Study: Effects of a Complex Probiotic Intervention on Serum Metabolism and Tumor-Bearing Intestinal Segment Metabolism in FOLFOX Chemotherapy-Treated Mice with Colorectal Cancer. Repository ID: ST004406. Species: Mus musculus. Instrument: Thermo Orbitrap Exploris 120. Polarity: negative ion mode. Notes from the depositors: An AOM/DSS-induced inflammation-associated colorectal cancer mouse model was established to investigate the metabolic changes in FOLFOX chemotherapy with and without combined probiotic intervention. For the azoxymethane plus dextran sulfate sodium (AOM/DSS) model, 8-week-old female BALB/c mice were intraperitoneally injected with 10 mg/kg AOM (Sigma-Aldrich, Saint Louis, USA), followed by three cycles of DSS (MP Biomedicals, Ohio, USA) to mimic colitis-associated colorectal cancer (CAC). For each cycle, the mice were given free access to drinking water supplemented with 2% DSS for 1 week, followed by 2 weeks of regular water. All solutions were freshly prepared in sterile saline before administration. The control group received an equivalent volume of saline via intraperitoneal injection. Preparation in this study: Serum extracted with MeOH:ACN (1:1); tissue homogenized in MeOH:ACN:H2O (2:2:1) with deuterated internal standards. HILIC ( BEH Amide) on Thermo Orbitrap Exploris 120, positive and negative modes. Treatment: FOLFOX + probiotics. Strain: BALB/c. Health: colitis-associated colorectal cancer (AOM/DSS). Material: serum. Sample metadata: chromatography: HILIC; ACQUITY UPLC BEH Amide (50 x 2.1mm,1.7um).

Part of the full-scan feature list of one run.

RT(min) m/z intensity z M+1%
0.07 169.086 2.0e4 - -
0.09 396.875 2.2e4 - -
0.10 146.962 4.0e4 - -
0.11 295.084 2.2e4 - -
0.11 284.957 2.2e4 - -
0.11 608.730 2.0e4 - -
0.13 129.019 4.0e4 - -
0.13 300.967 2.7e4 - -
0.13 242.220 2.0e4 - -
0.14 576.781 2.0e4 - -
0.15 490.826 2.4e4 - -
0.15 662.328 2.3e4 - -
0.15 157.086 2.0e4 - -
0.17 368.911 3.0e4 - -
0.17 141.011 2.1e4 - -
0.20 318.050 1.3e6 - -
0.20 875.583 1.2e6 - -
0.22 473.282 1.8e6 - -
0.22 201.022 1.5e6 - -
0.22 550.280 1.4e6 - -
0.22 321.209 1.0e6 - -
0.22 173.990 8.1e5 - -
0.22 188.985 5.5e5 - -
0.23 93.034 1.8e6 - -
0.23 503.319 1.7e6 - -
0.23 521.329 1.5e6 - -
0.23 73.029 1.1e6 - -
0.23 495.312 1.0e6 - -
0.23 337.204 1.0e6 - -
0.24 250.144 8.4e5 - -
0.25 241.055 1.9e6 - -
0.25 233.011 1.9e6 - -
0.25 79.955 1.3e6 - -
0.25 132.045 1.0e6 - -
0.26 119.976 2.0e6 - -
0.26 1036.769 1.7e6 - -
0.26 1038.781 1.1e6 - -
0.26 203.001 8.0e5 - -
0.31 157.123 2.0e6 - -
0.31 199.169 1.9e6 - -
0.31 268.235 1.6e6 - -
0.34 1014.803 1.9e6 - -
0.35 337.235 1.9e6 - -
0.35 983.810 1.9e6 - -
0.35 1108.789 1.7e6 - -
0.35 429.284 1.5e6 - -
0.36 1132.791 1.6e6 1 59
0.36 423.219 1.3e6 - -
0.37 653.453 1.6e6 - -
0.37 212.001 8.1e5 - -
0.38 605.454 2.0e6 - -
0.38 275.201 1.9e6 - -
0.38 581.454 1.8e6 - -
0.38 215.001 1.7e6 - -
0.38 70.312 1.4e6 - -
0.38 465.302 7.8e5 - -
0.40 507.441 2.0e6 - -
0.40 80.965 9.2e5 - -
0.42 116.928 1.4e6 - -
0.42 857.512 1.3e6 - -
0.42 859.529 1.1e6 - -
0.42 445.188 1.0e6 - -
0.42 99.008 8.6e5 - -
0.42 211.133 8.2e5 - -
0.42 907.530 8.1e5 - -
0.42 268.030 7.6e5 - -
0.42 899.532 5.8e5 - -
0.43 346.168 1.8e6 - -
0.43 265.180 1.1e6 - -
0.43 361.201 5.5e5 - -
0.43 501.393 4.3e5 - -
0.44 813.513 1.7e6 - -
0.44 449.149 1.4e6 - -
0.44 555.439 7.9e5 - -
0.44 845.565 7.3e5 - -
0.45 765.511 1.9e6 - -
0.45 190.948 1.8e6 - -
0.45 780.479 1.8e6 - -
0.45 865.640 1.7e6 1 49
0.45 778.480 1.7e6 - -
0.45 443.173 1.6e6 - -
0.45 869.670 1.1e6 1 33
0.45 155.001 1.1e6 - -
0.45 763.556 1.1e6 - -
0.45 871.688 1.1e6 - -
0.45 863.625 7.0e5 1 52
0.45 155.107 6.7e5 - -
0.45 144.961 6.5e5 - -
0.45 764.596 4.5e5 - -
0.45 579.387 3.6e5 - -
0.45 553.372 3.3e5 - -
0.46 251.128 1.2e6 - -
0.46 286.958 8.1e5 - -
0.46 787.593 7.9e5 - -
0.46 790.611 4.8e5 - -
0.46 219.175 3.8e5 - -
0.46 84.620 3.4e5 - -
0.46 843.657 3.1e5 - -
0.46 84.731 1.7e5 - -
0.47 783.479 2.0e6 1 41
0.47 379.057 1.9e6 - -
0.47 377.059 1.8e6 - -
0.47 884.477 1.8e6 1 42
0.47 801.549 1.5e6 - -
0.47 840.492 1.4e6 1 34
0.47 890.507 1.4e6 1 46
0.47 101.060 8.4e5 - -
0.47 860.478 7.4e5 1 55
0.47 284.960 6.9e5 - -
0.47 178.843 6.9e5 - -
0.47 180.841 6.5e5 - -
0.47 959.608 4.7e5 - -
0.47 140.919 4.4e5 - -
0.47 141.091 4.3e5 - -
0.47 269.943 2.7e5 - -
0.47 267.945 2.0e5 - -
0.47 349.201 2.0e5 - -
0.48 897.453 2.0e6 1 43
0.48 895.454 1.7e6 1 52
0.48 888.508 1.2e6 - -
0.48 900.632 1.0e6 1 43
0.48 862.478 9.0e5 1 50
0.48 874.611 6.8e5 1 60
0.48 873.591 6.4e5 - -
0.48 924.629 6.2e5 1 57
0.48 243.043 5.6e5 - -
0.48 915.508 5.2e5 - -
0.48 197.042 4.9e5 - -
0.48 71.050 2.9e5 - -
0.48 988.641 2.8e5 - -
0.48 1011.640 2.8e5 - -
0.48 403.187 2.6e5 - -
0.48 806.473 2.5e5 - -
0.49 253.143 1.6e6 1 14
0.49 789.610 1.1e6 - -
0.49 846.575 9.7e5 - -
0.49 443.142 8.8e5 - -
0.49 90.615 8.6e5 - -
0.49 445.140 8.4e5 - -
0.49 920.598 7.6e5 1 67
0.49 311.221 6.3e5 - -
0.49 832.603 4.6e5 - -
0.49 90.726 4.6e5 - -
0.49 807.514 2.3e5 - -
0.49 249.024 2.3e5 - -
0.49 823.569 1.9e5 - -
0.49 898.582 1.8e5 - -
0.51 820.557 1.6e6 - -
0.51 151.947 1.3e6 - -
0.51 363.216 1.1e6 - -
0.51 125.035 1.1e6 - -
0.51 217.002 9.4e5 - -
0.51 172.957 7.5e5 - -
0.51 210.007 4.6e5 - -
0.51 926.604 4.4e5 1 54
0.51 426.212 4.4e5 - -
0.51 76.970 4.1e5 - -
0.51 531.298 3.1e5 - -
0.51 159.064 2.7e5 - -
0.51 137.010 1.8e5 - -
0.51 1086.806 1.7e5 - -
0.52 792.575 7.7e5 - -
0.52 189.003 6.6e5 - -
0.52 207.050 6.3e5 - -
0.52 946.570 5.3e5 - -
0.52 178.050 5.1e5 - -
0.52 950.604 2.8e5 - -
0.52 803.484 2.6e5 - -
0.52 121.029 2.3e5 - -
0.52 224.762 2.1e5 - -
0.52 91.066 2.0e5 - -
0.53 99.178 1.6e6 - -
0.53 912.508 1.1e6 1 66
0.53 880.643 7.1e5 - -
0.53 156.990 5.9e5 - -
0.53 948.626 5.5e5 1 69
0.53 879.632 4.9e5 - -
0.53 127.076 4.0e5 - -
0.53 227.164 3.2e5 - -
0.54 850.593 2.0e6 1 50
0.54 154.947 1.8e6 - -
0.54 87.008 1.5e6 - -
0.54 207.993 1.5e6 - -
0.54 211.071 9.8e5 - -
0.54 907.618 8.6e5 - -
0.54 875.591 8.1e5 - -
0.54 180.033 4.5e5 - -
0.54 1022.592 4.5e5 - -
0.54 854.629 4.3e5 - -
0.54 139.076 3.8e5 - -
0.54 132.996 2.9e5 - -
0.54 106.041 2.5e5 - -
0.54 683.099 2.2e5 - -
0.55 869.565 1.9e6 - -
0.55 828.589 1.9e6 1 55
0.55 888.571 1.6e6 1 57
0.55 147.029 1.6e6 - -
0.55 882.615 1.0e6 1 70
0.55 99.401 9.9e5 - -
0.55 98.955 9.6e5 - -
